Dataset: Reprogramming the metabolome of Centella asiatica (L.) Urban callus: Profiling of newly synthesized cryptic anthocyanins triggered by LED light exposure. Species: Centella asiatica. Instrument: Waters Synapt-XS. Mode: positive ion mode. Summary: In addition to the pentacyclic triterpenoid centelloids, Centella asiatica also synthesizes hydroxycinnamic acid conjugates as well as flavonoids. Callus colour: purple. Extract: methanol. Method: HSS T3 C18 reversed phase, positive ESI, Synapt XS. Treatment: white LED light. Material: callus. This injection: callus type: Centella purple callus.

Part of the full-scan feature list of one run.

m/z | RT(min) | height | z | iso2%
158.017 | 5.03 | 2.7e2 | - | -
191.010 | 5.04 | 2.0e2 | - | -
224.151 | 5.04 | 2.6e2 | - | -
171.165 | 5.05 | 2.2e2 | - | -
158.976 | 5.07 | 3.3e2 | - | -
361.149 | 5.07 | 3.1e2 | - | -
200.004 | 5.09 | 2.5e2 | - | -
200.008 | 5.10 | 3.2e2 | - | -
171.163 | 5.12 | 2.9e2 | - | -
158.018 | 5.12 | 3.7e2 | - | -
171.167 | 5.13 | 2.2e2 | - | -
200.005 | 5.14 | 2.6e2 | - | -
158.015 | 5.14 | 3.0e2 | - | -
351.210 | 5.14 | 2.0e2 | - | -
430.175 | 5.15 | 2.6e2 | - | -
211.127 | 5.15 | 3.2e2 | - | -
266.139 | 5.17 | 3.6e2 | - | -
194.136 | 5.18 | 3.5e2 | - | -
171.165 | 5.19 | 3.0e2 | - | -
460.236 | 5.19 | 3.0e2 | - | -
224.151 | 5.19 | 2.6e2 | - | -
565.293 | 5.21 | 3.8e2 | - | -
499.238 | 5.21 | 6.2e2 | - | -
499.246 | 5.22 | 5.7e2 | - | -
170.076 | 5.23 | 6.4e2 | - | -
146.073 | 5.23 | 5.2e2 | - | -
159.106 | 5.23 | 4.3e2 | - | -
247.150 | 5.23 | 2.4e2 | - | -
473.192 | 5.23 | 2.0e2 | - | -
159.107 | 5.23 | 5.0e2 | - | -
561.259 | 5.23 | 2.1e2 | - | -
409.227 | 5.24 | 3.8e2 | - | -
246.147 | 5.24 | 4.0e2 | - | -
146.074 | 5.25 | 4.3e2 | - | -
565.219 | 5.25 | 3.5e2 | - | -
661.305 | 5.25 | 2.3e2 | - | -
144.094 | 5.25 | 5.9e2 | - | -
357.248 | 5.25 | 3.6e2 | - | -
207.122 | 5.26 | 4.2e2 | - | -
565.225 | 5.27 | 3.8e2 | - | -
360.205 | 5.28 | 2.9e2 | - | -
357.244 | 5.28 | 2.5e2 | - | -
227.160 | 5.29 | 2.5e2 | - | -
280.123 | 5.29 | 2.8e2 | - | -
545.277 | 5.31 | 5.5e2 | 1 | -
158.976 | 5.31 | 2.9e2 | - | -
355.264 | 5.32 | 3.3e2 | - | -
181.100 | 5.32 | 2.4e2 | - | -
209.576 | 5.32 | 2.1e2 | - | -
541.255 | 5.32 | 6.7e2 | - | -
383.085 | 5.32 | 2.1e2 | - | -
377.119 | 5.33 | 6.5e2 | - | -
400.216 | 5.33 | 3.4e2 | - | -
270.215 | 5.33 | 3.2e2 | - | -
230.088 | 5.34 | 2.0e2 | - | -
213.059 | 5.34 | 2.0e2 | - | -
285.123 | 5.34 | 2.6e2 | - | -
181.103 | 5.35 | 2.9e2 | - | -
285.162 | 5.35 | 2.7e2 | - | -
357.189 | 5.36 | 3.1e2 | - | -
261.112 | 5.37 | 2.4e2 | - | -
354.317 | 5.38 | 2.1e2 | - | -
322.154 | 5.39 | 2.8e2 | - | -
400.220 | 5.39 | 2.9e2 | 1 | -
285.158 | 5.40 | 2.5e2 | - | -
181.105 | 5.40 | 2.4e2 | - | -
194.136 | 5.40 | 2.3e2 | - | -
322.150 | 5.41 | 2.8e2 | - | -
382.211 | 5.41 | 2.5e2 | - | -
336.157 | 5.42 | 5.7e2 | - | -
290.114 | 5.42 | 4.3e2 | - | -
311.152 | 5.42 | 5.6e2 | - | -
158.018 | 5.42 | 3.5e2 | - | -
280.121 | 5.42 | 3.2e2 | - | -
224.150 | 5.42 | 2.7e2 | - | -
290.117 | 5.43 | 3.3e2 | - | -
362.177 | 5.43 | 2.0e2 | - | -
382.203 | 5.43 | 2.8e2 | - | -
261.115 | 5.43 | 2.1e2 | - | -
336.160 | 5.43 | 7.0e2 | 1 | -
312.155 | 5.43 | 2.3e2 | - | -
270.216 | 5.44 | 5.6e2 | - | -
400.213 | 5.46 | 2.6e2 | - | -
224.147 | 5.47 | 2.0e2 | - | -
188.090 | 5.48 | 3.6e2 | - | -
470.171 | 5.49 | 2.7e2 | - | -
453.255 | 5.49 | 2.4e2 | - | -
290.118 | 5.49 | 2.0e2 | - | -
470.187 | 5.50 | 2.2e2 | - | -
454.246 | 5.51 | 2.4e2 | - | -
180.167 | 5.52 | 3.7e2 | - | -
362.141 | 5.52 | 3.7e2 | - | -
224.147 | 5.53 | 2.3e2 | - | -
191.014 | 5.53 | 2.0e2 | - | -
247.133 | 5.54 | 2.6e2 | - | -
213.099 | 5.54 | 2.1e2 | - | -
247.150 | 5.54 | 4.1e2 | - | -
280.125 | 5.54 | 2.5e2 | - | -
400.216 | 5.55 | 2.3e2 | - | -
200.008 | 5.55 | 3.6e2 | - | -
304.207 | 5.55 | 2.7e2 | - | -
213.096 | 5.55 | 2.5e2 | - | -
359.124 | 5.55 | 2.5e2 | - | -
312.159 | 5.56 | 2.4e2 | - | -
213.093 | 5.57 | 2.4e2 | - | -
158.017 | 5.59 | 2.9e2 | - | -
158.977 | 5.59 | 3.0e2 | - | -
211.128 | 5.60 | 4.8e2 | - | -
367.084 | 5.62 | 3.8e2 | - | -
400.218 | 5.64 | 2.5e2 | - | -
234.155 | 5.65 | 3.5e2 | - | -
230.087 | 5.66 | 2.8e2 | - | -
384.227 | 5.66 | 2.6e2 | - | -
181.103 | 5.66 | 3.7e2 | - | -
199.114 | 5.66 | 2.9e2 | - | -
384.220 | 5.66 | 2.4e2 | - | -
262.116 | 5.67 | 2.4e2 | - | -
194.138 | 5.67 | 2.0e2 | - | -
677.312 | 5.67 | 2.5e2 | - | -
213.058 | 5.68 | 2.7e2 | - | -
358.188 | 5.68 | 2.3e2 | - | -
730.237 | 5.68 | 2.6e2 | - | -
358.194 | 5.68 | 2.1e2 | - | -
232.076 | 5.68 | 2.3e2 | - | -
224.154 | 5.68 | 2.0e2 | - | -
181.105 | 5.69 | 3.3e2 | - | -
228.153 | 5.69 | 4.2e2 | - | -
158.977 | 5.69 | 2.6e2 | - | -
400.220 | 5.70 | 4.2e2 | - | -
213.062 | 5.70 | 3.0e2 | - | -
721.230 | 5.70 | 2.2e2 | - | -
408.167 | 5.70 | 6.9e2 | 1 | -
228.157 | 5.70 | 4.1e2 | - | -
248.129 | 5.71 | 2.2e2 | - | -
230.091 | 5.72 | 2.9e2 | - | -
224.146 | 5.72 | 3.3e2 | - | -
200.004 | 5.73 | 2.6e2 | - | -
158.019 | 5.73 | 2.6e2 | - | -
417.273 | 5.73 | 4.6e2 | - | -
261.165 | 5.74 | 2.8e2 | - | -
536.257 | 5.77 | 2.1e2 | - | -
227.158 | 5.77 | 2.7e2 | - | -
378.137 | 5.79 | 2.1e2 | - | -
383.094 | 5.80 | 2.2e2 | - | -
303.132 | 5.80 | 3.0e2 | - | -
262.149 | 5.80 | 2.0e2 | - | -
330.190 | 5.80 | 2.0e2 | - | -
423.214 | 5.81 | 2.2e2 | 1 | -
474.219 | 5.81 | 4.7e2 | - | -
280.120 | 5.81 | 2.8e2 | - | -
158.015 | 5.81 | 2.6e2 | - | -
229.174 | 5.81 | 2.6e2 | - | -
224.150 | 5.82 | 2.7e2 | - | -
398.186 | 5.83 | 5.5e2 | - | -
447.200 | 5.83 | 3.4e2 | - | -
171.165 | 5.84 | 2.9e2 | - | -
354.167 | 5.84 | 4.7e2 | - | -
503.201 | 5.84 | 2.2e2 | - | -
191.011 | 5.85 | 2.3e2 | - | -
200.006 | 5.86 | 3.1e2 | - | -
385.255 | 5.86 | 3.7e2 | - | -
356.191 | 5.87 | 2.1e2 | - | -
227.104 | 5.88 | 2.9e2 | - | -
354.165 | 5.88 | 2.6e2 | - | -
187.145 | 5.88 | 2.1e2 | - | -
503.200 | 5.89 | 3.3e2 | - | -
582.313 | 5.91 | 2.4e2 | - | -
194.134 | 5.92 | 2.0e2 | - | -
303.169 | 5.94 | 5.4e2 | - | -
277.144 | 5.94 | 3.6e2 | - | -
158.976 | 5.94 | 3.3e2 | - | -
200.009 | 5.94 | 2.8e2 | - | -
158.017 | 5.94 | 2.8e2 | - | -
281.140 | 5.94 | 2.3e2 | - | -
171.129 | 5.95 | 5.2e2 | - | -
421.205 | 5.95 | 3.2e2 | - | -
191.012 | 5.95 | 2.1e2 | - | -
354.319 | 5.95 | 2.1e2 | - | -
230.142 | 5.95 | 2.0e2 | - | -
421.197 | 5.95 | 3.0e2 | - | -
280.122 | 5.96 | 3.3e2 | - | -
270.171 | 5.97 | 2.4e2 | - | -
364.177 | 5.98 | 2.1e2 | - | -
200.007 | 5.98 | 3.2e2 | - | -
158.021 | 5.99 | 2.0e2 | - | -
232.076 | 6.00 | 2.2e2 | - | -
384.224 | 6.01 | 3.3e2 | 1 | -
730.229 | 6.01 | 2.2e2 | - | -
372.131 | 6.01 | 4.8e2 | - | -
567.296 | 6.01 | 4.4e2 | 1 | -
181.103 | 6.01 | 4.0e2 | - | -
677.296 | 6.01 | 2.5e2 | - | -
400.220 | 6.02 | 5.3e2 | 1 | -
721.236 | 6.02 | 3.1e2 | - | -
701.294 | 6.02 | 2.3e2 | - | -
285.122 | 6.02 | 6.8e2 | - | -
372.123 | 6.02 | 4.0e2 | 1 | -
259.144 | 6.02 | 3.9e2 | - | -
230.090 | 6.02 | 3.4e2 | - | -
213.057 | 6.02 | 2.1e2 | - | -
209.575 | 6.03 | 3.2e2 | - | -
218.160 | 6.03 | 3.1e2 | - | -
217.129 | 6.03 | 2.4e2 | - | -
194.134 | 6.03 | 2.2e2 | - | -
677.319 | 6.03 | 4.2e2 | 1 | -
209.573 | 6.03 | 2.8e2 | - | -
259.138 | 6.04 | 3.0e2 | - | -
701.274 | 6.04 | 2.3e2 | 1 | -
232.075 | 6.04 | 2.7e2 | - | -
199.115 | 6.05 | 4.1e2 | - | -
224.153 | 6.05 | 2.2e2 | - | -
358.135 | 6.06 | 3.5e2 | - | -
363.148 | 6.06 | 2.4e2 | - | -
340.162 | 6.06 | 2.1e2 | - | -
599.322 | 6.06 | 2.0e2 | - | -
488.216 | 6.07 | 6.5e2 | - | -
209.572 | 6.07 | 2.6e2 | - | -
354.321 | 6.07 | 2.1e2 | - | -
158.019 | 6.07 | 2.1e2 | - | -
636.276 | 6.07 | 2.0e2 | - | -
262.173 | 6.08 | 2.9e2 | - | -
247.188 | 6.08 | 2.1e2 | - | -
362.145 | 6.09 | 4.1e2 | - | -
191.012 | 6.10 | 2.1e2 | - | -
429.287 | 6.10 | 2.0e2 | - | -
201.144 | 6.11 | 4.8e2 | - | -
158.976 | 6.11 | 3.6e2 | - | -
280.123 | 6.11 | 3.5e2 | - | -
200.002 | 6.11 | 2.9e2 | - | -
503.240 | 6.11 | 2.5e2 | 1 | -
332.155 | 6.11 | 2.1e2 | - | -
274.167 | 6.11 | 2.1e2 | - | -
628.255 | 6.11 | 2.8e2 | - | -
354.315 | 6.11 | 2.3e2 | - | -
446.194 | 6.12 | 2.1e2 | - | -
158.018 | 6.12 | 2.7e2 | - | -
197.100 | 6.12 | 2.8e2 | - | -
247.188 | 6.13 | 2.1e2 | - | -
283.191 | 6.14 | 4.5e2 | - | -
321.147 | 6.14 | 4.2e2 | - | -
265.179 | 6.14 | 3.2e2 | - | -
399.129 | 6.14 | 3.0e2 | - | -
354.319 | 6.14 | 2.7e2 | - | -
490.253 | 6.15 | 2.5e2 | - | -
394.172 | 6.15 | 4.0e2 | - | -
200.007 | 6.15 | 3.5e2 | - | -
377.227 | 6.15 | 3.1e2 | 1 | -
224.149 | 6.15 | 2.8e2 | - | -
265.183 | 6.15 | 2.6e2 | - | -
377.224 | 6.16 | 2.9e2 | - | -
191.009 | 6.17 | 3.6e2 | - | -
341.210 | 6.17 | 2.5e2 | - | -
231.075 | 6.17 | 2.1e2 | - | -
280.121 | 6.18 | 2.1e2 | - | -
472.185 | 6.19 | 3.5e2 | - | -
200.010 | 6.19 | 2.9e2 | - | -
331.197 | 6.19 | 2.2e2 | - | -
224.148 | 6.20 | 2.7e2 | - | -
301.135 | 6.21 | 3.1e2 | - | -
249.085 | 6.21 | 2.5e2 | - | -
247.191 | 6.21 | 2.2e2 | - | -
388.159 | 6.21 | 4.4e2 | - | -
200.006 | 6.21 | 3.1e2 | - | -
376.165 | 6.22 | 3.2e2 | - | -
354.177 | 6.22 | 2.3e2 | - | -
335.164 | 6.23 | 6.5e2 | 1 | -
376.159 | 6.23 | 2.4e2 | - | -
169.112 | 6.23 | 2.2e2 | - | -
242.171 | 6.24 | 4.1e2 | - | -
231.072 | 6.24 | 3.7e2 | - | -
263.165 | 6.24 | 3.6e2 | - | -
370.204 | 6.24 | 2.6e2 | - | -
235.133 | 6.24 | 2.3e2 | - | -
218.121 | 6.24 | 2.1e2 | - | -
231.196 | 6.25 | 2.2e2 | - | -
411.128 | 6.25 | 3.0e2 | - | -
191.012 | 6.25 | 2.0e2 | - | -
341.118 | 6.26 | 5.6e2 | - | -
261.165 | 6.26 | 3.0e2 | - | -
370.210 | 6.26 | 2.9e2 | - | -
415.102 | 6.27 | 3.5e2 | - | -
470.210 | 6.27 | 2.8e2 | 1 | -
224.149 | 6.27 | 3.2e2 | - | -
470.203 | 6.28 | 3.3e2 | - | -
511.288 | 6.28 | 2.7e2 | - | -
158.018 | 6.28 | 2.7e2 | - | -
191.009 | 6.28 | 2.4e2 | - | -
488.216 | 6.28 | 6.3e2 | - | -
265.088 | 6.28 | 2.7e2 | - | -
280.122 | 6.29 | 3.7e2 | - | -
171.129 | 6.29 | 2.4e2 | - | -
400.128 | 6.29 | 2.4e2 | - | -
395.165 | 6.30 | 3.5e2 | - | -
414.177 | 6.30 | 2.2e2 | - | -
411.127 | 6.31 | 3.9e2 | - | -
354.317 | 6.31 | 2.2e2 | - | -
395.175 | 6.32 | 2.7e2 | - | -
162.070 | 6.32 | 2.6e2 | - | -
361.169 | 6.32 | 2.0e2 | - | -
353.121 | 6.33 | 4.9e2 | - | -
200.007 | 6.33 | 3.2e2 | - | -
231.073 | 6.33 | 3.6e2 | - | -
191.012 | 6.34 | 2.2e2 | - | -
406.177 | 6.34 | 6.3e2 | - | -
398.172 | 6.34 | 2.1e2 | - | -
433.210 | 6.35 | 2.3e2 | - | -
187.145 | 6.35 | 2.2e2 | - | -
361.154 | 6.35 | 2.6e2 | - | -
461.168 | 6.35 | 2.1e2 | - | -
459.291 | 6.36 | 4.0e2 | 1 | -
411.136 | 6.36 | 2.2e2 | - | -
375.166 | 6.37 | 2.3e2 | - | -
247.192 | 6.37 | 2.2e2 | - | -
331.130 | 6.37 | 6.0e2 | - | -
163.091 | 6.37 | 2.1e2 | - | -
229.142 | 6.38 | 2.2e2 | - | -
433.217 | 6.38 | 2.3e2 | - | -
327.173 | 6.38 | 2.2e2 | - | -
224.147 | 6.39 | 3.7e2 | - | -
280.124 | 6.39 | 3.0e2 | - | -
411.130 | 6.39 | 2.7e2 | - | -
426.236 | 6.39 | 6.4e2 | - | -
224.151 | 6.40 | 2.5e2 | - | -
503.245 | 6.41 | 4.4e2 | 1 | -
251.163 | 6.41 | 3.5e2 | - | -
414.144 | 6.42 | 6.3e2 | 1 | -
158.017 | 6.42 | 2.2e2 | - | -
187.144 | 6.44 | 2.3e2 | - | -
308.116 | 6.44 | 2.1e2 | - | -
414.140 | 6.44 | 6.8e2 | 1 | -
158.976 | 6.45 | 3.0e2 | - | -
224.150 | 6.45 | 2.5e2 | - | -
166.065 | 6.45 | 2.6e2 | - | -
275.679 | 6.45 | 2.2e2 | - | -
292.202 | 6.46 | 2.5e2 | - | -
231.153 | 6.46 | 2.0e2 | - | -
231.157 | 6.46 | 2.1e2 | - | -
276.161 | 6.47 | 7.0e2 | - | -
171.165 | 6.47 | 3.1e2 | - | -
280.124 | 6.48 | 3.4e2 | - | -
230.139 | 6.48 | 2.6e2 | - | -
194.134 | 6.49 | 2.5e2 | - | -
165.069 | 6.49 | 2.4e2 | - | -
191.010 | 6.50 | 2.5e2 | - | -
144.094 | 6.50 | 3.3e2 | - | -
165.071 | 6.51 | 3.1e2 | - | -
394.170 | 6.52 | 3.1e2 | - | -
199.107 | 6.52 | 2.2e2 | - | -
230.149 | 6.52 | 2.2e2 | - | -
211.127 | 6.53 | 3.1e2 | - | -
397.112 | 6.53 | 6.0e2 | 1 | -
560.268 | 6.53 | 2.2e2 | - | -
392.157 | 6.54 | 5.6e2 | - | -
224.153 | 6.55 | 2.4e2 | - | -
190.071 | 6.55 | 3.3e2 | - | -
419.186 | 6.55 | 2.4e2 | - | -
296.160 | 6.56 | 4.1e2 | - | -
259.129 | 6.56 | 3.2e2 | - | -
259.133 | 6.56 | 3.6e2 | - | -
463.178 | 6.56 | 2.5e2 | - | -
397.207 | 6.56 | 2.0e2 | - | -
247.186 | 6.57 | 2.1e2 | - | -
362.210 | 6.57 | 3.5e2 | - | -
283.191 | 6.57 | 2.7e2 | - | -
167.133 | 6.58 | 6.5e2 | - | -
280.120 | 6.59 | 2.6e2 | - | -
354.318 | 6.59 | 2.6e2 | - | -
200.007 | 6.60 | 4.1e2 | - | -
433.215 | 6.60 | 3.8e2 | 1 | -
356.188 | 6.60 | 3.1e2 | - | -
194.136 | 6.60 | 2.7e2 | - | -
180.120 | 6.61 | 2.8e2 | - | -
180.117 | 6.61 | 2.4e2 | - | -
187.145 | 6.61 | 2.2e2 | - | -
361.144 | 6.61 | 2.0e2 | - | -
224.149 | 6.62 | 3.1e2 | - | -
433.226 | 6.63 | 2.1e2 | - | -
280.126 | 6.63 | 3.6e2 | - | -
413.182 | 6.64 | 4.3e2 | - | -
339.197 | 6.65 | 6.4e2 | - | -
375.156 | 6.65 | 2.5e2 | - | -
354.315 | 6.65 | 2.2e2 | - | -
433.213 | 6.65 | 2.0e2 | - | -
361.175 | 6.66 | 6.1e2 | 1 | -
419.192 | 6.66 | 3.7e2 | - | -
300.119 | 6.67 | 5.9e2 | - | -
382.233 | 6.67 | 5.5e2 | 1 | -
280.121 | 6.67 | 2.5e2 | - | -
397.208 | 6.68 | 5.9e2 | 1 | -
302.179 | 6.68 | 3.7e2 | - | -
191.011 | 6.68 | 2.1e2 | - | -
363.103 | 6.69 | 3.3e2 | - | -
187.146 | 6.69 | 2.8e2 | - | -
247.187 | 6.69 | 2.2e2 | - | -
341.122 | 6.69 | 2.6e2 | - | -
554.310 | 6.69 | 2.3e2 | - | -
371.309 | 6.70 | 2.4e2 | - | -
358.150 | 6.71 | 4.3e2 | - | -
404.159 | 6.71 | 2.4e2 | - | -
191.009 | 6.71 | 2.2e2 | - | -
